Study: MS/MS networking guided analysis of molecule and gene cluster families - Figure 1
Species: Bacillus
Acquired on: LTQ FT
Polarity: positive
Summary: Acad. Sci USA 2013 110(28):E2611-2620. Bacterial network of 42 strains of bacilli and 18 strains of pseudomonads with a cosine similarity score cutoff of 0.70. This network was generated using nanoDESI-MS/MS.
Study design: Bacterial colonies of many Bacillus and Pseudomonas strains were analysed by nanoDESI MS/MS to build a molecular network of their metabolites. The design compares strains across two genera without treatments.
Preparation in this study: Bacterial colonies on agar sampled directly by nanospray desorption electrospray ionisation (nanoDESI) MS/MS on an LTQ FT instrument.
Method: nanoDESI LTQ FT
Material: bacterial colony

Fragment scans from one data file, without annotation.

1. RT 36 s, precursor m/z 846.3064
| m/z | rel. int. |
|---|---|
| 828.3887 | 100 |
| 325.0878 | 91 |
| 827.5754 | 79 |
| 829.4620 | 52 |
| 486.8350 | 49 |
| 826.9512 | 42 |
| 802.2980 | 41 |
| 503.2567 | 30 |
| 504.0709 | 26 |
| 731.4144 | 25 |

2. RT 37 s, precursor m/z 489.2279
| m/z | rel. int. |
|---|---|
| 470.2587 | 100 |
| 471.2153 | 75 |
| 429.2524 | 58 |
| 330.2794 | 24 |
| 358.2094 | 17 |
| 357.2108 | 16 |
| 444.4015 | 16 |
| 472.3008 | 16 |
| 452.3168 | 16 |
| 368.3033 | 15 |

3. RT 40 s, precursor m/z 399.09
| m/z | rel. int. |
|---|---|
| 250.1034 | 100 |
| 298.1572 | 49 |
| 381.2157 | 13 |
| 380.2267 | 11 |
| 382.1876 | 9 |
| 265.2133 | 7 |
| 264.1432 | 5 |
| 219.0350 | 5 |
| 286.1629 | 4 |
| 136.1096 | 4 |

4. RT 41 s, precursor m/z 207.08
| m/z | rel. int. |
|---|---|
| 189.1705 | 100 |
| 190.1889 | 19 |
| 188.0941 | 17 |
| 146.9738 | 5 |
| 162.2018 | 5 |
| 177.1399 | 4 |
| 117.8811 | 3 |

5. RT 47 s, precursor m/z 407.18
| m/z | rel. int. |
|---|---|
| 390.1527 | 100 |
| 372.2560 | 14 |
| 250.2382 | 13 |
| 232.2062 | 7 |
| 348.2098 | 6 |
| 371.4177 | 5 |
| 215.1808 | 4 |
| 233.1932 | 3 |
| 388.3032 | 3 |
| 347.1871 | 2 |

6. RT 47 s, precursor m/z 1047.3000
| m/z | rel. int. |
|---|---|
| 801.5950 | 100 |
| 816.5134 | 94 |
| 802.5547 | 93 |
| 709.4942 | 81 |
| 708.5425 | 64 |
| 932.6403 | 49 |
| 707.4980 | 46 |
| 947.6500 | 46 |
| 815.5314 | 39 |
| 973.7045 | 38 |

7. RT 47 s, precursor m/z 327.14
| m/z | rel. int. |
|---|---|
| 308.1269 | 100 |
| 309.2083 | 61 |
| 310.2320 | 39 |
| 282.2364 | 26 |
| 229.1511 | 19 |
| 211.1975 | 18 |
| 195.1609 | 17 |
| 213.2462 | 16 |
| 197.1332 | 14 |
| 280.2242 | 14 |

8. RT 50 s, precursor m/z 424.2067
| m/z | rel. int. |
|---|---|
| 408.2633 | 100 |
| 251.1767 | 61 |
| 407.2850 | 48 |
| 250.2064 | 42 |
| 233.2256 | 17 |
| 409.2823 | 15 |
| 232.2014 | 11 |
| 372.2390 | 9 |
| 391.2457 | 7 |
| 252.2734 | 6 |

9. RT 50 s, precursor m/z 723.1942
| m/z | rel. int. |
|---|---|
| 707.3019 | 100 |
| 706.2883 | 32 |
| 708.3351 | 32 |
| 382.1633 | 22 |
| 381.1143 | 16 |
| 609.3461 | 9 |
| 596.3300 | 9 |
| 610.4120 | 9 |
| 681.3383 | 9 |
| 462.2891 | 7 |

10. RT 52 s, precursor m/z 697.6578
| m/z | rel. int. |
|---|---|
| 527.3611 | 100 |
| 679.3226 | 46 |
| 678.3171 | 38 |
| 596.3610 | 20 |
| 680.3339 | 19 |
| 652.2429 | 12 |
| 581.3594 | 11 |
| 528.4037 | 11 |
| 568.4420 | 11 |
| 567.3785 | 10 |

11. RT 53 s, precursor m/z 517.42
| m/z | rel. int. |
|---|---|
| 499.2697 | 100 |
| 498.2742 | 72 |
| 500.2369 | 34 |
| 402.3269 | 18 |
| 175.1310 | 15 |
| 397.1807 | 13 |
| 371.3040 | 13 |
| 404.3621 | 12 |
| 288.2419 | 12 |
| 403.2911 | 12 |

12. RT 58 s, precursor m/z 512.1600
| m/z | rel. int. |
|---|---|
| 494.2453 | 100 |
| 493.2652 | 81 |
| 365.1253 | 38 |
| 392.1850 | 35 |
| 305.2081 | 33 |
| 452.1908 | 26 |
| 398.2605 | 21 |
| 495.1651 | 21 |
| 399.2895 | 19 |
| 396.3238 | 19 |

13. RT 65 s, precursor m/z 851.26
| m/z | rel. int. |
|---|---|
| 689.2057 | 100 |
| 671.2543 | 87 |
| 791.2644 | 83 |
| 509.2816 | 68 |
| 690.3184 | 35 |
| 527.2397 | 30 |
| 792.3846 | 29 |
| 672.2973 | 27 |
| 833.4227 | 15 |
| 510.3452 | 15 |

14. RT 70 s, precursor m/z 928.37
| m/z | rel. int. |
|---|---|
| 910.4290 | 100 |
| 909.4055 | 76 |
| 424.2796 | 58 |
| 908.5503 | 42 |
| 911.3391 | 39 |
| 504.2815 | 38 |
| 633.1480 | 35 |
| 584.9976 | 30 |
| 851.3036 | 26 |
| 798.5037 | 21 |

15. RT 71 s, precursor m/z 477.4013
| m/z | rel. int. |
|---|---|
| 387.3116 | 100 |
| 458.2415 | 41 |
| 459.2430 | 41 |
| 405.2332 | 12 |
| 316.2465 | 10 |
| 361.3403 | 7 |
| 432.3561 | 7 |
| 226.0299 | 7 |
| 347.2599 | 6 |
| 467.3047 | 5 |

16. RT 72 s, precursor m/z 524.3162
| m/z | rel. int. |
|---|---|
| 505.3010 | 100 |
| 180.1123 | 99 |
| 181.1820 | 65 |
| 506.2872 | 57 |
| 403.1646 | 27 |
| 514.1647 | 25 |
| 515.1660 | 22 |
| 507.2874 | 21 |
| 162.2011 | 20 |
| 487.3139 | 17 |

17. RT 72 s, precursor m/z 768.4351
| m/z | rel. int. |
|---|---|
| 750.4056 | 100 |
| 749.3724 | 72 |
| 515.4381 | 51 |
| 751.3162 | 50 |
| 597.3091 | 29 |
| 596.3942 | 28 |
| 723.6154 | 20 |
| 621.2313 | 20 |
| 425.1876 | 19 |
| 758.2977 | 19 |

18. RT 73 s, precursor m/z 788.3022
| m/z | rel. int. |
|---|---|
| 770.3748 | 100 |
| 769.4102 | 79 |
| 771.4229 | 40 |
| 641.3315 | 28 |
| 743.3844 | 24 |
| 672.4436 | 23 |
| 445.1629 | 23 |
| 744.5336 | 23 |
| 640.4136 | 23 |
| 527.1918 | 22 |

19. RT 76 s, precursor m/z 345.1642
| m/z | rel. int. |
|---|---|
| 327.2257 | 100 |
| 326.2537 | 58 |
| 228.2393 | 34 |
| 245.1487 | 20 |
| 328.2756 | 19 |
| 197.0470 | 15 |
| 264.2168 | 14 |
| 335.8885 | 13 |
| 285.2042 | 12 |
| 284.2946 | 12 |

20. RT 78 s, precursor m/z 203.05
| m/z | rel. int. |
|---|---|
| 142.1559 | 100 |
| 185.1173 | 33 |
| 143.1317 | 24 |
| 158.1987 | 23 |
| 116.1443 | 20 |
| 83.0678 | 16 |
| 112.0979 | 16 |
| 186.2053 | 15 |
| 129.1691 | 10 |
| 82.0932 | 10 |

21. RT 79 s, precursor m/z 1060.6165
| m/z | rel. int. |
|---|---|
| 817.5449 | 100 |
| 724.5220 | 48 |
| 818.5627 | 32 |
| 816.4688 | 30 |
| 948.7334 | 30 |
| 831.4998 | 29 |
| 723.4366 | 27 |
| 989.6738 | 27 |
| 1033.6091 | 21 |
| 710.4963 | 20 |

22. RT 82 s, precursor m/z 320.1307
| m/z | rel. int. |
|---|---|
| 301.1899 | 100 |
| 204.1631 | 72 |
| 302.1449 | 59 |
| 229.2375 | 40 |
| 261.3028 | 24 |
| 303.1876 | 23 |
| 274.2149 | 14 |
| 283.2415 | 12 |
| 273.1866 | 12 |
| 260.1948 | 10 |

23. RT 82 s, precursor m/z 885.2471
| m/z | rel. int. |
|---|---|
| 868.4335 | 100 |
| 869.4293 | 90 |
| 645.4716 | 88 |
| 544.2152 | 75 |
| 631.4521 | 49 |
| 867.4454 | 48 |
| 870.4834 | 30 |
| 543.2313 | 27 |
| 771.4186 | 27 |
| 842.4106 | 24 |

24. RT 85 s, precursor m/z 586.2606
| m/z | rel. int. |
|---|---|
| 424.2544 | 100 |
| 568.3435 | 23 |
| 567.3549 | 16 |
| 407.3636 | 7 |
| 466.3292 | 6 |
| 550.3601 | 6 |
| 250.2917 | 4 |
| 549.2809 | 4 |
| 301.1596 | 4 |
| 527.2885 | 4 |

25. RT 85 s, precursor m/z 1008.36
| m/z | rel. int. |
|---|---|
| 990.3914 | 100 |
| 989.3551 | 67 |
| 988.4592 | 42 |
| 325.1806 | 37 |
| 671.4097 | 35 |
| 991.4183 | 27 |
| 685.4641 | 26 |
| 666.5666 | 20 |
| 893.5446 | 17 |
| 891.5098 | 17 |

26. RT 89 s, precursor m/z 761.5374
| m/z | rel. int. |
|---|---|
| 743.3080 | 100 |
| 742.3289 | 82 |
| 744.3556 | 49 |
| 716.3774 | 22 |
| 632.3107 | 21 |
| 645.4642 | 20 |
| 717.3888 | 20 |
| 646.4581 | 19 |
| 527.2654 | 19 |
| 419.2322 | 15 |

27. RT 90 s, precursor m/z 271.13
| m/z | rel. int. |
|---|---|
| 182.0679 | 100 |
| 200.1753 | 63 |
| 253.2186 | 37 |
| 211.1634 | 30 |
| 254.2177 | 10 |
| 225.1002 | 9 |
| 136.1574 | 7 |
| 212.1938 | 7 |
| 165.1924 | 6 |
| 210.2249 | 5 |

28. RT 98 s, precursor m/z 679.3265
| m/z | rel. int. |
|---|---|
| 660.4420 | 100 |
| 661.3492 | 82 |
| 662.3000 | 45 |
| 634.2791 | 34 |
| 336.1697 | 24 |
| 549.3539 | 24 |
| 527.3761 | 23 |
| 550.3569 | 23 |
| 563.4269 | 21 |
| 635.3967 | 20 |

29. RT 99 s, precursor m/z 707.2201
| m/z | rel. int. |
|---|---|
| 365.1253 | 100 |
| 366.1710 | 88 |
| 691.3452 | 38 |
| 690.3671 | 25 |
| 692.3347 | 17 |
| 595.3126 | 9 |
| 580.4163 | 9 |
| 527.3093 | 7 |
| 562.2819 | 7 |
| 608.2871 | 7 |

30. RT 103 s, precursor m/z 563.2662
| m/z | rel. int. |
|---|---|
| 546.2483 | 100 |
| 504.4261 | 39 |
| 545.2429 | 27 |
| 544.2371 | 27 |
| 547.1997 | 24 |
| 518.1978 | 14 |
| 427.1485 | 13 |
| 503.4584 | 12 |
| 446.3006 | 11 |
| 519.2875 | 10 |

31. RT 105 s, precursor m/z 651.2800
| m/z | rel. int. |
|---|---|
| 632.3250 | 100 |
| 633.3534 | 53 |
| 606.4119 | 29 |
| 634.3748 | 25 |
| 537.2798 | 24 |
| 551.4620 | 21 |
| 520.3240 | 18 |
| 488.4097 | 18 |
| 535.2313 | 17 |
| 522.3448 | 16 |

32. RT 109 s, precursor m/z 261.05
| m/z | rel. int. |
|---|---|
| 129.0764 | 100 |
| 243.1996 | 99 |
| 242.2116 | 97 |
| 147.1949 | 37 |
| 244.2883 | 20 |
| 197.1799 | 18 |
| 130.1648 | 10 |
| 148.1467 | 8 |
| 214.1681 | 6 |
| 215.2318 | 6 |

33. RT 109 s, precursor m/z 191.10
| m/z | rel. int. |
|---|---|
| 173.1556 | 100 |
| 172.1566 | 33 |
| 174.0829 | 16 |
| 181.1750 | 13 |
| 127.1284 | 11 |
| 113.1097 | 8 |
| 144.1703 | 6 |
| 129.1568 | 5 |
| 112.0969 | 3 |
| 128.1479 | 3 |

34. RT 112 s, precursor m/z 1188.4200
| m/z | rel. int. |
|---|---|
| 1008.4027 | 100 |
| 1186.8474 | 90 |
| 1171.5648 | 80 |
| 1169.1666 | 59 |
| 1125.4354 | 48 |
| 1170.6868 | 40 |
| 1148.7860 | 37 |
| 1129.6609 | 35 |
| 1157.7516 | 34 |
| 1144.1221 | 32 |

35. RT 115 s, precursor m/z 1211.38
| m/z | rel. int. |
|---|---|
| 1192.8792 | 100 |
| 1193.6733 | 82 |
| 705.2422 | 71 |
| 706.2303 | 66 |
| 1146.7278 | 54 |
| 707.2824 | 49 |
| 1034.9691 | 39 |
| 780.0753 | 39 |
| 1096.6075 | 38 |
| 1090.2778 | 36 |

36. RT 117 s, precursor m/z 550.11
| m/z | rel. int. |
|---|---|
| 208.1525 | 100 |
| 532.3168 | 43 |
| 531.2707 | 35 |
| 207.0695 | 22 |
| 489.3800 | 19 |
| 419.2063 | 15 |
| 533.4418 | 14 |
| 436.2938 | 14 |
| 429.3268 | 12 |
| 540.1200 | 12 |

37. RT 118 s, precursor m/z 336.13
| m/z | rel. int. |
|---|---|
| 317.1469 | 100 |
| 199.1910 | 50 |
| 318.1410 | 39 |
| 319.1315 | 24 |
| 291.2403 | 19 |
| 320.2587 | 19 |
| 245.1411 | 16 |
| 142.0343 | 12 |
| 290.2502 | 12 |
| 275.1639 | 11 |

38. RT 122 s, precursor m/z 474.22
| m/z | rel. int. |
|---|---|
| 456.2293 | 100 |
| 455.2314 | 96 |
| 457.2528 | 33 |
| 464.5285 | 22 |
| 429.2416 | 21 |
| 430.2893 | 20 |
| 439.4585 | 17 |
| 438.4031 | 17 |
| 358.2643 | 15 |
| 345.2327 | 14 |

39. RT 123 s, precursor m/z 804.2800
| m/z | rel. int. |
|---|---|
| 785.3893 | 100 |
| 786.3440 | 92 |
| 787.4377 | 45 |
| 759.3876 | 32 |
| 673.4346 | 27 |
| 657.3765 | 24 |
| 674.3475 | 23 |
| 675.2954 | 21 |
| 760.4202 | 19 |
| 689.3912 | 18 |

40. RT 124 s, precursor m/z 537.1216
| m/z | rel. int. |
|---|---|
| 518.3033 | 100 |
| 519.2926 | 79 |
| 422.3232 | 39 |
| 194.1179 | 28 |
| 423.2802 | 26 |
| 421.2477 | 23 |
| 520.3405 | 21 |
| 500.2874 | 17 |
| 408.2880 | 16 |
| 405.2452 | 15 |

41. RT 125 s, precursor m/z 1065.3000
| m/z | rel. int. |
|---|---|
| 1048.6725 | 100 |
| 1046.6542 | 55 |
| 1047.4961 | 49 |
| 819.4233 | 31 |
| 1030.5564 | 29 |
| 818.5319 | 29 |
| 726.5620 | 28 |
| 727.5214 | 27 |
| 820.5969 | 27 |
| 952.3251 | 27 |

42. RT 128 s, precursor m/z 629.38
| m/z | rel. int. |
|---|---|
| 610.3101 | 100 |
| 611.2966 | 65 |
| 612.4027 | 46 |
| 513.3589 | 30 |
| 569.2231 | 28 |
| 584.3549 | 23 |
| 467.2703 | 17 |
| 499.3105 | 16 |
| 366.3054 | 15 |
| 509.3606 | 15 |

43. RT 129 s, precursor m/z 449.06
| m/z | rel. int. |
|---|---|
| 431.2798 | 100 |
| 403.1711 | 55 |
| 430.2450 | 45 |
| 223.0049 | 42 |
| 381.2132 | 31 |
| 432.2577 | 18 |
| 332.3490 | 9 |
| 330.2095 | 9 |
| 331.2170 | 9 |
| 365.2561 | 8 |

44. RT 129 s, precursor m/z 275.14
| m/z | rel. int. |
|---|---|
| 256.1433 | 100 |
| 156.0772 | 50 |
| 157.0152 | 47 |
| 257.2801 | 45 |
| 147.1434 | 31 |
| 158.1848 | 24 |
| 175.1215 | 22 |
| 258.1687 | 14 |
| 259.2467 | 10 |
| 215.2492 | 8 |

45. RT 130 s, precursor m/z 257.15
| m/z | rel. int. |
|---|---|
| 140.1557 | 100 |
| 239.1829 | 16 |
| 197.1662 | 11 |
| 240.2664 | 4 |
| 213.2065 | 3 |
| 196.2180 | 3 |
| 214.1116 | 2 |
| 238.1941 | 2 |

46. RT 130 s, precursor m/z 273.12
| m/z | rel. int. |
|---|---|
| 156.0457 | 100 |
| 183.1108 | 15 |
| 255.1915 | 13 |
| 201.1553 | 12 |
| 213.1769 | 9 |
| 254.2321 | 8 |
| 264.1482 | 8 |
| 182.1061 | 6 |
| 200.0533 | 3 |
| 256.1724 | 3 |

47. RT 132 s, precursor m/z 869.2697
| m/z | rel. int. |
|---|---|
| 528.2397 | 100 |
| 527.1896 | 66 |
| 853.3518 | 39 |
| 852.4036 | 30 |
| 854.3832 | 14 |
| 851.5784 | 11 |
| 756.4030 | 8 |
| 755.4099 | 8 |
| 757.7162 | 7 |
| 529.1777 | 6 |

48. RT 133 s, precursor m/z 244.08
| m/z | rel. int. |
|---|---|
| 226.1626 | 100 |
| 227.2336 | 35 |
| 225.1116 | 26 |
| 185.1338 | 14 |
| 209.0928 | 12 |
| 228.2274 | 7 |
| 198.2554 | 7 |
| 148.1606 | 5 |
| 214.2637 | 4 |
| 199.1564 | 4 |

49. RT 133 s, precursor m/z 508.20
| m/z | rel. int. |
|---|---|
| 347.1715 | 100 |
| 489.2079 | 31 |
| 490.2051 | 29 |
| 491.3554 | 15 |
| 166.1565 | 12 |
| 311.1867 | 12 |
| 471.3105 | 10 |
| 387.2563 | 9 |
| 303.2488 | 8 |
| 310.1300 | 7 |

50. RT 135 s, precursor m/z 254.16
| m/z | rel. int. |
|---|---|
| 195.1355 | 100 |
| 194.1457 | 70 |
| 237.2163 | 37 |
| 220.2352 | 5 |
| 196.2147 | 3 |

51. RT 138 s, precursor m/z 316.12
| m/z | rel. int. |
|---|---|
| 298.1763 | 100 |
| 297.1493 | 52 |
| 195.9481 | 16 |
| 299.2233 | 14 |
| 226.1919 | 13 |
| 129.1451 | 11 |
| 280.1846 | 11 |
| 203.2079 | 11 |
| 255.1906 | 9 |
| 168.8667 | 8 |

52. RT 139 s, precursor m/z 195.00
| m/z | rel. int. |
|---|---|
| 178.1453 | 100 |
| 167.1716 | 64 |
| 185.9127 | 62 |
| 132.1330 | 33 |
| 176.0990 | 20 |
| 187.0577 | 20 |
| 102.1292 | 19 |
| 123.1636 | 16 |
| 168.1673 | 9 |
| 152.9161 | 8 |

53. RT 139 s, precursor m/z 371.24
| m/z | rel. int. |
|---|---|
| 254.1953 | 100 |
| 250.2139 | 88 |
| 353.2180 | 55 |
| 352.1854 | 31 |
| 354.3011 | 22 |
| 232.2201 | 15 |
| 251.2821 | 14 |
| 241.2436 | 13 |
| 297.2259 | 11 |
| 257.3021 | 10 |

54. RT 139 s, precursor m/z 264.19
| m/z | rel. int. |
|---|---|
| 245.1311 | 100 |
| 246.0935 | 81 |
| 116.0343 | 81 |
| 118.1505 | 40 |
| 150.1720 | 25 |
| 217.2025 | 23 |
| 219.1456 | 21 |
| 247.2113 | 19 |
| 255.2791 | 19 |
| 262.1552 | 14 |

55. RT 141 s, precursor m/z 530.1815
| m/z | rel. int. |
|---|---|
| 512.3197 | 100 |
| 367.2136 | 44 |
| 349.1799 | 33 |
| 511.2849 | 33 |
| 469.2851 | 26 |
| 513.3623 | 24 |
| 347.0964 | 17 |
| 365.2137 | 14 |
| 366.1949 | 13 |
| 348.1624 | 10 |

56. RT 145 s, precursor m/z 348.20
| m/z | rel. int. |
|---|---|
| 185.1447 | 100 |
| 329.0837 | 71 |
| 330.1483 | 55 |
| 227.1519 | 31 |
| 231.2597 | 23 |
| 213.0815 | 15 |
| 331.2180 | 14 |
| 301.2520 | 12 |
| 319.1511 | 11 |
| 303.2068 | 11 |

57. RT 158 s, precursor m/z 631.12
| m/z | rel. int. |
|---|---|
| 612.3546 | 100 |
| 613.3270 | 75 |
| 568.3333 | 19 |
| 614.3917 | 16 |
| 515.3793 | 13 |
| 517.2469 | 13 |
| 368.2855 | 12 |
| 468.2397 | 12 |
| 510.1774 | 12 |
| 501.4190 | 12 |

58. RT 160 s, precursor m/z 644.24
| m/z | rel. int. |
|---|---|
| 625.3300 | 100 |
| 626.3087 | 68 |
| 528.3273 | 43 |
| 627.3738 | 26 |
| 529.3182 | 23 |
| 582.3318 | 22 |
| 496.3011 | 20 |
| 515.2543 | 19 |
| 514.2686 | 19 |
| 634.0837 | 15 |

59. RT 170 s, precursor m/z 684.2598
| m/z | rel. int. |
|---|---|
| 424.3058 | 100 |
| 668.4254 | 52 |
| 667.4025 | 42 |
| 407.2379 | 18 |
| 669.2699 | 18 |
| 571.3973 | 11 |
| 250.1320 | 11 |
| 570.4500 | 10 |
| 641.4470 | 10 |
| 585.4829 | 9 |

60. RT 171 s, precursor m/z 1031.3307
| m/z | rel. int. |
|---|---|
| 527.3018 | 100 |
| 528.3865 | 94 |
| 802.5286 | 77 |
| 709.5082 | 70 |
| 1014.4890 | 66 |
| 933.6230 | 56 |
| 1015.6027 | 48 |
| 803.5062 | 45 |
| 788.4899 | 45 |
| 695.3981 | 30 |

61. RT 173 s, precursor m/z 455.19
| m/z | rel. int. |
|---|---|
| 436.2209 | 100 |
| 437.1905 | 90 |
| 445.1006 | 33 |
| 326.2569 | 28 |
| 410.3352 | 21 |
| 337.2833 | 20 |
| 438.1694 | 19 |
| 341.2740 | 17 |
| 339.1733 | 16 |
| 411.3136 | 16 |

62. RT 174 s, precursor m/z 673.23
| m/z | rel. int. |
|---|---|
| 654.3334 | 100 |
| 655.2612 | 98 |
| 656.3615 | 50 |
| 510.1773 | 36 |
| 628.2043 | 26 |
| 544.3553 | 24 |
| 610.6404 | 23 |
| 331.1642 | 23 |
| 543.4177 | 17 |
| 552.1755 | 17 |

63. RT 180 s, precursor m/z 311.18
| m/z | rel. int. |
|---|---|
| 292.1887 | 100 |
| 293.2283 | 35 |
| 274.2198 | 24 |
| 226.0957 | 12 |
| 213.2050 | 10 |
| 301.3525 | 9 |
| 264.2846 | 6 |
| 195.1397 | 6 |
| 197.2398 | 6 |
| 193.2363 | 5 |

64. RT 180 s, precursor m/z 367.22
| m/z | rel. int. |
|---|---|
| 350.2039 | 100 |
| 348.1296 | 37 |
| 306.1197 | 26 |
| 351.2318 | 25 |
| 204.1013 | 20 |
| 203.0908 | 19 |
| 349.1842 | 18 |
| 278.2754 | 7 |
| 305.0094 | 6 |
| 307.1570 | 6 |

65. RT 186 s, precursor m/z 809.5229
| m/z | rel. int. |
|---|---|
| 791.3694 | 100 |
| 790.3417 | 75 |
| 792.4016 | 50 |
| 680.4260 | 29 |
| 467.2462 | 24 |
| 765.4176 | 23 |
| 764.4207 | 22 |
| 694.4877 | 21 |
| 689.3508 | 19 |
| 681.4818 | 17 |

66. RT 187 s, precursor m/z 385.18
| m/z | rel. int. |
|---|---|
| 367.2179 | 100 |
| 366.2549 | 70 |
| 180.1197 | 41 |
| 204.1233 | 41 |
| 203.1189 | 35 |
| 368.2841 | 27 |
| 375.2725 | 23 |
| 205.1758 | 17 |
| 255.2765 | 12 |
| 269.1888 | 12 |

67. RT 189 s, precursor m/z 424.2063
| m/z | rel. int. |
|---|---|
| 407.2599 | 100 |
| 250.1740 | 85 |
| 406.2374 | 33 |
| 232.1690 | 23 |
| 408.2990 | 11 |
| 371.2351 | 9 |
| 390.2300 | 8 |
| 251.2175 | 6 |
| 389.1814 | 5 |
| 233.2069 | 4 |

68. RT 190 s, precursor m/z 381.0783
| m/z | rel. int. |
|---|---|
| 202.2596 | 100 |
| 363.1429 | 90 |
| 362.2137 | 90 |
| 371.4439 | 36 |
| 364.2832 | 26 |
| 267.0786 | 21 |
| 297.1389 | 17 |
| 250.2084 | 16 |
| 321.2384 | 16 |
| 291.3004 | 15 |

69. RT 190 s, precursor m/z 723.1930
| m/z | rel. int. |
|---|---|
| 381.2269 | 100 |
| 707.4094 | 42 |
| 706.3971 | 24 |
| 705.3931 | 19 |
| 704.4050 | 12 |
| 679.5680 | 8 |
| 680.5411 | 6 |
| 608.5490 | 6 |
| 595.3987 | 6 |
| 593.3140 | 6 |

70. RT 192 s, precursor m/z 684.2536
| m/z | rel. int. |
|---|---|
| 504.2094 | 100 |
| 666.3229 | 69 |
| 665.3092 | 45 |
| 667.3882 | 26 |
| 456.3171 | 23 |
| 505.2394 | 20 |
| 648.3618 | 15 |
| 341.2328 | 14 |
| 537.3967 | 14 |
| 584.3719 | 13 |

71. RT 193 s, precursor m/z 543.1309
| m/z | rel. int. |
|---|---|
| 444.2710 | 100 |
| 525.3762 | 82 |
| 524.2355 | 55 |
| 409.1306 | 54 |
| 526.4652 | 32 |
| 445.3607 | 25 |
| 381.3451 | 22 |
| 293.1849 | 22 |
| 533.0905 | 18 |
| 507.3115 | 17 |

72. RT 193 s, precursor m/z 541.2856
| m/z | rel. int. |
|---|---|
| 523.3071 | 100 |
| 522.2712 | 57 |
| 524.2775 | 42 |
| 409.1771 | 31 |
| 444.2476 | 30 |
| 427.2166 | 22 |
| 426.2874 | 20 |
| 361.1264 | 20 |
| 425.2565 | 17 |
| 428.1929 | 16 |

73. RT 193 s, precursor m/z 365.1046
| m/z | rel. int. |
|---|---|
| 203.0616 | 100 |
| 347.1890 | 92 |
| 305.1390 | 74 |
| 348.2500 | 11 |
| 185.0587 | 10 |
| 257.1048 | 7 |
| 306.1938 | 6 |
| 204.0566 | 6 |
| 275.2278 | 3 |
| 245.1884 | 2 |

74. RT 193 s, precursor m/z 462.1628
| m/z | rel. int. |
|---|---|
| 445.2499 | 100 |
| 444.4028 | 19 |
| 446.2211 | 17 |
| 372.2997 | 10 |
| 443.3459 | 9 |
| 418.4275 | 4 |
| 373.2773 | 3 |
| 346.2318 | 3 |
| 426.0601 | 2 |
| 417.3528 | 2 |

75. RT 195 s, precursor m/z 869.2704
| m/z | rel. int. |
|---|---|
| 527.2654 | 100 |
| 850.3683 | 14 |
| 808.2229 | 11 |
| 852.4918 | 9 |
| 707.2651 | 9 |
| 851.1028 | 8 |
| 526.2196 | 8 |
| 706.2780 | 6 |
| 849.6011 | 4 |
| 809.2814 | 4 |

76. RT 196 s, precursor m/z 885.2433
| m/z | rel. int. |
|---|---|
| 866.3744 | 100 |
| 867.3280 | 100 |
| 865.3818 | 60 |
| 543.2140 | 38 |
| 868.2892 | 35 |
| 840.4014 | 31 |
| 754.4722 | 30 |
| 542.1466 | 28 |
| 755.4364 | 26 |
| 691.3352 | 23 |

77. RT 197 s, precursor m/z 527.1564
| m/z | rel. int. |
|---|---|
| 365.2188 | 100 |
| 347.1371 | 95 |
| 467.1896 | 54 |
| 509.2174 | 26 |
| 348.1671 | 13 |
| 366.1793 | 13 |
| 468.1643 | 10 |
| 428.1877 | 6 |
| 305.2456 | 6 |
| 510.2079 | 5 |

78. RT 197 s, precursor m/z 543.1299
| m/z | rel. int. |
|---|---|
| 528.2684 | 100 |
| 526.2391 | 81 |
| 527.2974 | 68 |
| 365.3265 | 38 |
| 535.4780 | 19 |
| 383.3048 | 17 |
| 446.3695 | 16 |
| 413.3084 | 15 |
| 431.2420 | 14 |
| 382.1773 | 13 |

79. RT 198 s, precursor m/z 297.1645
| m/z | rel. int. |
|---|---|
| 279.2192 | 100 |
| 226.0524 | 90 |
| 208.2100 | 83 |
| 278.2147 | 80 |
| 280.2034 | 46 |
| 252.1795 | 33 |
| 237.0730 | 29 |
| 225.2556 | 25 |
| 104.0873 | 23 |
| 251.2144 | 20 |

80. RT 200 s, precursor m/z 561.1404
| m/z | rel. int. |
|---|---|
| 544.3170 | 100 |
| 542.3516 | 88 |
| 543.3835 | 55 |
| 545.3658 | 33 |
| 398.4518 | 26 |
| 553.1574 | 25 |
| 501.1279 | 24 |
| 433.2931 | 23 |
| 516.2318 | 21 |
| 499.9844 | 21 |

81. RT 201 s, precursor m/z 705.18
| m/z | rel. int. |
|---|---|
| 687.3124 | 100 |
| 686.3036 | 94 |
| 685.3350 | 65 |
| 688.3394 | 62 |
| 525.0662 | 44 |
| 543.2893 | 41 |
| 362.1462 | 37 |
| 645.1520 | 35 |
| 661.5001 | 29 |
| 591.4142 | 28 |

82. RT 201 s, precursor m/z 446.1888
| m/z | rel. int. |
|---|---|
| 429.2987 | 100 |
| 430.2933 | 21 |
| 330.1938 | 15 |
| 428.4642 | 12 |
| 328.1952 | 4 |
| 411.1982 | 4 |
| 331.2198 | 3 |

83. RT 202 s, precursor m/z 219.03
| m/z | rel. int. |
|---|---|
| 200.0706 | 100 |
| 201.0593 | 79 |
| 148.0493 | 43 |
| 175.1449 | 38 |
| 184.0118 | 10 |
| 132.1339 | 6 |
| 202.0619 | 5 |
| 144.1805 | 5 |
| 129.1075 | 5 |
| 130.0518 | 4 |

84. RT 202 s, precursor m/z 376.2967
| m/z | rel. int. |
|---|---|
| 357.2426 | 100 |
| 358.2427 | 84 |
| 359.3010 | 54 |
| 261.2724 | 40 |
| 260.3107 | 35 |
| 331.2290 | 27 |
| 244.1627 | 27 |
| 258.2681 | 24 |
| 263.1890 | 23 |
| 345.3279 | 22 |

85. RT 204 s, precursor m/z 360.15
| m/z | rel. int. |
|---|---|
| 341.2625 | 100 |
| 342.2292 | 65 |
| 343.1563 | 29 |
| 344.2834 | 23 |
| 246.2538 | 21 |
| 315.2527 | 21 |
| 244.1914 | 20 |
| 179.0946 | 18 |
| 180.1989 | 17 |
| 299.1830 | 16 |

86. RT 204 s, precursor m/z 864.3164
| m/z | rel. int. |
|---|---|
| 846.3126 | 100 |
| 845.4230 | 76 |
| 847.3497 | 49 |
| 359.2229 | 48 |
| 820.4191 | 25 |
| 521.3563 | 22 |
| 750.3588 | 20 |
| 828.5323 | 20 |
| 748.4489 | 19 |
| 735.3287 | 19 |

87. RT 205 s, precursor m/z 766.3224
| m/z | rel. int. |
|---|---|
| 748.2738 | 100 |
| 747.3147 | 87 |
| 749.3635 | 78 |
| 424.1852 | 34 |
| 756.3101 | 32 |
| 743.3801 | 29 |
| 637.2861 | 27 |
| 537.4683 | 27 |
| 650.4106 | 26 |
| 651.4257 | 25 |

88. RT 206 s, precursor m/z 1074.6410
| m/z | rel. int. |
|---|---|
| 830.5154 | 100 |
| 723.4467 | 67 |
| 961.6344 | 33 |
| 479.2848 | 19 |
| 831.5631 | 16 |
| 758.4130 | 16 |
| 1002.7596 | 16 |
| 829.8080 | 13 |
| 1056.6118 | 13 |
| 610.4561 | 13 |

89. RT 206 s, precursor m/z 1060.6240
| m/z | rel. int. |
|---|---|
| 816.5015 | 100 |
| 815.5511 | 74 |
| 723.4001 | 60 |
| 708.5453 | 51 |
| 947.5913 | 37 |
| 830.4858 | 32 |
| 946.6993 | 32 |
| 988.6506 | 31 |
| 709.5269 | 25 |
| 707.4950 | 25 |

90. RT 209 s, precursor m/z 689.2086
| m/z | rel. int. |
|---|---|
| 509.1967 | 100 |
| 527.2616 | 71 |
| 629.2252 | 61 |
| 347.1505 | 22 |
| 365.1876 | 18 |
| 671.2970 | 17 |
| 510.2471 | 17 |
| 630.2418 | 14 |
| 528.2372 | 13 |
| 670.6545 | 9 |

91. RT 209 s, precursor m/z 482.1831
| m/z | rel. int. |
|---|---|
| 464.2870 | 100 |
| 463.2000 | 97 |
| 319.2747 | 42 |
| 465.3490 | 40 |
| 438.3101 | 25 |
| 437.2690 | 22 |
| 268.2744 | 22 |
| 369.2767 | 19 |
| 383.2158 | 18 |
| 366.4156 | 15 |

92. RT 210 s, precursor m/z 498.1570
| m/z | rel. int. |
|---|---|
| 479.2472 | 100 |
| 480.2587 | 77 |
| 351.2178 | 31 |
| 369.2815 | 28 |
| 384.2918 | 26 |
| 382.2848 | 25 |
| 377.1652 | 20 |
| 385.3609 | 20 |
| 488.9386 | 20 |
| 481.3479 | 18 |

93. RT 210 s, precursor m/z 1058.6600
| m/z | rel. int. |
|---|---|
| 814.4437 | 100 |
| 707.5009 | 89 |
| 945.5955 | 42 |
| 463.4048 | 34 |
| 815.5173 | 29 |
| 594.4152 | 26 |
| 742.5874 | 26 |
| 1040.6948 | 22 |
| 391.3899 | 18 |
| 708.5053 | 16 |

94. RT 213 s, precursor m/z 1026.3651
| m/z | rel. int. |
|---|---|
| 1008.5247 | 100 |
| 1007.5858 | 95 |
| 1006.7338 | 72 |
| 1009.5865 | 30 |
| 982.4060 | 21 |
| 911.4265 | 20 |
| 893.4846 | 18 |
| 687.5151 | 18 |
| 689.3284 | 18 |
| 673.3304 | 18 |

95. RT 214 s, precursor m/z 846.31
| m/z | rel. int. |
|---|---|
| 828.2413 | 100 |
| 829.2595 | 96 |
| 827.3374 | 94 |
| 325.1372 | 85 |
| 830.4808 | 40 |
| 802.9811 | 35 |
| 487.1156 | 32 |
| 730.3479 | 31 |
| 486.2816 | 30 |
| 698.4122 | 26 |

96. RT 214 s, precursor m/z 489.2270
| m/z | rel. int. |
|---|---|
| 470.3433 | 100 |
| 471.3125 | 86 |
| 429.2588 | 45 |
| 330.2339 | 19 |
| 479.2467 | 17 |
| 357.2689 | 15 |
| 480.1473 | 14 |
| 472.4667 | 14 |
| 444.2735 | 13 |
| 445.2289 | 13 |

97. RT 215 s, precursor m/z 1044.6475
| m/z | rel. int. |
|---|---|
| 800.4983 | 100 |
| 707.5206 | 86 |
| 463.3347 | 54 |
| 801.5885 | 51 |
| 931.6051 | 42 |
| 594.3845 | 38 |
| 693.4976 | 35 |
| 972.7432 | 31 |
| 932.6063 | 30 |
| 814.5044 | 30 |

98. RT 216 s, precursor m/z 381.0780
| m/z | rel. int. |
|---|---|
| 203.1267 | 100 |
| 366.3293 | 50 |
| 202.1782 | 22 |
| 365.2021 | 14 |
| 364.2003 | 12 |
| 269.3319 | 6 |
| 250.2211 | 6 |
| 140.1488 | 4 |
| 339.2616 | 3 |
| 374.2435 | 3 |

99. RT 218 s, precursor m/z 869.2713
| m/z | rel. int. |
|---|---|
| 807.2820 | 100 |
| 848.3976 | 55 |
| 849.4701 | 48 |
| 705.4032 | 47 |
| 847.5330 | 43 |
| 751.1063 | 24 |
| 650.5596 | 21 |
| 704.7257 | 19 |
| 687.2864 | 19 |
| 525.2314 | 18 |

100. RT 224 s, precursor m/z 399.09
| m/z | rel. int. |
|---|---|
| 250.1578 | 100 |
| 298.1496 | 42 |
| 381.2824 | 17 |
| 380.2157 | 15 |
| 382.2835 | 10 |
| 286.1995 | 6 |
| 265.1206 | 6 |
| 219.1888 | 5 |
| 389.1252 | 5 |
| 284.2579 | 4 |

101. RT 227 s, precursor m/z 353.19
| m/z | rel. int. |
|---|---|
| 336.2098 | 100 |
| 335.2295 | 25 |
| 334.3015 | 12 |
| 155.0975 | 8 |
| 264.2905 | 6 |
| 337.2790 | 5 |
| 238.2298 | 4 |
| 198.2519 | 3 |
| 307.3828 | 2 |
| 306.2144 | 2 |

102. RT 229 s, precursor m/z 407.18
| m/z | rel. int. |
|---|---|
| 390.2506 | 100 |
| 372.1941 | 22 |
| 250.2477 | 18 |
| 232.2447 | 10 |
| 389.2599 | 9 |
| 371.2234 | 7 |
| 348.2329 | 7 |
| 215.2740 | 6 |
| 391.3647 | 5 |
| 233.1439 | 5 |

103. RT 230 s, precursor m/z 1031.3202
| m/z | rel. int. |
|---|---|
| 800.5116 | 100 |
| 693.4474 | 80 |
| 786.4769 | 80 |
| 707.4608 | 61 |
| 463.3471 | 53 |
| 917.5199 | 46 |
| 931.5745 | 45 |
| 594.4656 | 41 |
| 1012.6514 | 35 |
| 958.7024 | 31 |

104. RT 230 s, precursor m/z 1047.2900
| m/z | rel. int. |
|---|---|
| 801.5315 | 100 |
| 802.4823 | 91 |
| 708.6179 | 78 |
| 816.5917 | 77 |
| 709.5482 | 76 |
| 1028.6471 | 49 |
| 932.6832 | 47 |
| 707.4498 | 45 |
| 723.4247 | 43 |
| 815.8351 | 43 |

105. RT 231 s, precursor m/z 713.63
| m/z | rel. int. |
|---|---|
| 694.3038 | 100 |
| 695.3531 | 74 |
| 612.4128 | 36 |
| 583.2989 | 30 |
| 696.5134 | 28 |
| 597.2687 | 26 |
| 527.2944 | 26 |
| 584.3253 | 22 |
| 599.2982 | 21 |
| 668.3596 | 18 |

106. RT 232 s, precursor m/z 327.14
| m/z | rel. int. |
|---|---|
| 308.2282 | 100 |
| 309.2003 | 44 |
| 310.3186 | 43 |
| 229.2726 | 25 |
| 195.1489 | 20 |
| 237.1381 | 18 |
| 211.1129 | 17 |
| 282.3035 | 14 |
| 298.3104 | 14 |
| 281.2909 | 14 |

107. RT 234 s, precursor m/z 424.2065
| m/z | rel. int. |
|---|---|
| 408.2659 | 100 |
| 251.1449 | 61 |
| 407.2927 | 47 |
| 250.1655 | 40 |
| 233.1658 | 16 |
| 409.3622 | 14 |
| 232.1780 | 11 |
| 372.2254 | 9 |
| 391.3397 | 8 |
| 252.2187 | 6 |

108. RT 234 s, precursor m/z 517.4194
| m/z | rel. int. |
|---|---|
| 499.3349 | 100 |
| 498.3094 | 60 |
| 500.2872 | 36 |
| 403.3006 | 16 |
| 473.3618 | 16 |
| 508.2609 | 14 |
| 385.3669 | 14 |
| 488.2983 | 11 |
| 370.3130 | 11 |
| 400.3062 | 11 |

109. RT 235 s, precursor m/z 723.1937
| m/z | rel. int. |
|---|---|
| 707.2733 | 100 |
| 708.3782 | 44 |
| 706.3213 | 43 |
| 382.1587 | 25 |
| 381.1016 | 12 |
| 688.2827 | 11 |
| 680.4953 | 11 |
| 611.3469 | 10 |
| 604.3741 | 9 |
| 610.2810 | 9 |

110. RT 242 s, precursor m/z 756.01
| m/z | rel. int. |
|---|---|
| 737.3790 | 100 |
| 738.4252 | 89 |
| 739.4205 | 30 |
| 449.3967 | 24 |
| 626.3130 | 23 |
| 608.5574 | 20 |
| 543.3838 | 19 |
| 641.3538 | 17 |
| 736.2927 | 16 |
| 640.3713 | 16 |

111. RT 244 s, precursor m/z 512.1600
| m/z | rel. int. |
|---|---|
| 493.3136 | 100 |
| 494.2878 | 72 |
| 398.2780 | 42 |
| 396.2424 | 36 |
| 382.2616 | 28 |
| 495.3544 | 22 |
| 349.2685 | 22 |
| 365.3242 | 21 |
| 467.2952 | 18 |
| 364.2696 | 17 |

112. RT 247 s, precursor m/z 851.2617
| m/z | rel. int. |
|---|---|
| 689.2573 | 100 |
| 671.2369 | 78 |
| 791.2938 | 73 |
| 509.1848 | 52 |
| 527.2646 | 23 |
| 833.3580 | 13 |
| 792.2681 | 11 |
| 672.3384 | 11 |
| 690.3740 | 11 |
| 731.2487 | 11 |

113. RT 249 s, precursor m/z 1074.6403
| m/z | rel. int. |
|---|---|
| 831.5521 | 100 |
| 724.4508 | 73 |
| 830.6907 | 57 |
| 962.6013 | 43 |
| 723.4063 | 39 |
| 832.5377 | 24 |
| 1003.7472 | 24 |
| 1047.6594 | 19 |
| 1057.6373 | 18 |
| 479.2574 | 15 |

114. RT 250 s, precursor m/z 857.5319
| m/z | rel. int. |
|---|---|
| 724.4772 | 100 |
| 595.3983 | 62 |
| 839.4597 | 44 |
| 383.3135 | 30 |
| 496.4673 | 27 |
| 838.4023 | 26 |
| 840.4438 | 24 |
| 482.3675 | 20 |
| 468.3445 | 20 |
| 725.5209 | 14 |

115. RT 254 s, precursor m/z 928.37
| m/z | rel. int. |
|---|---|
| 424.2210 | 100 |
| 910.4091 | 100 |
| 909.4788 | 93 |
| 504.1897 | 73 |
| 911.3816 | 61 |
| 585.2609 | 42 |
| 883.6062 | 29 |
| 908.3972 | 24 |
| 884.5121 | 21 |
| 425.3516 | 19 |

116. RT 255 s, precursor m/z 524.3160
| m/z | rel. int. |
|---|---|
| 180.1191 | 100 |
| 345.1859 | 54 |
| 181.1176 | 49 |
| 505.2999 | 40 |
| 506.2597 | 40 |
| 327.2490 | 32 |
| 162.2064 | 21 |
| 514.1445 | 21 |
| 507.2631 | 16 |
| 487.3936 | 12 |

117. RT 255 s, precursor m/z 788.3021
| m/z | rel. int. |
|---|---|
| 770.3925 | 100 |
| 769.3959 | 86 |
| 771.3737 | 43 |
| 446.2782 | 38 |
| 744.4027 | 24 |
| 445.2222 | 22 |
| 672.4321 | 21 |
| 667.1368 | 21 |
| 751.5908 | 19 |
| 640.3259 | 18 |

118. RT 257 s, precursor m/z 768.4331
| m/z | rel. int. |
|---|---|
| 750.3729 | 100 |
| 749.3026 | 69 |
| 751.3613 | 46 |
| 653.3450 | 24 |
| 723.4095 | 21 |
| 597.2468 | 18 |
| 759.6525 | 16 |
| 652.3622 | 15 |
| 639.3235 | 14 |
| 724.3942 | 14 |
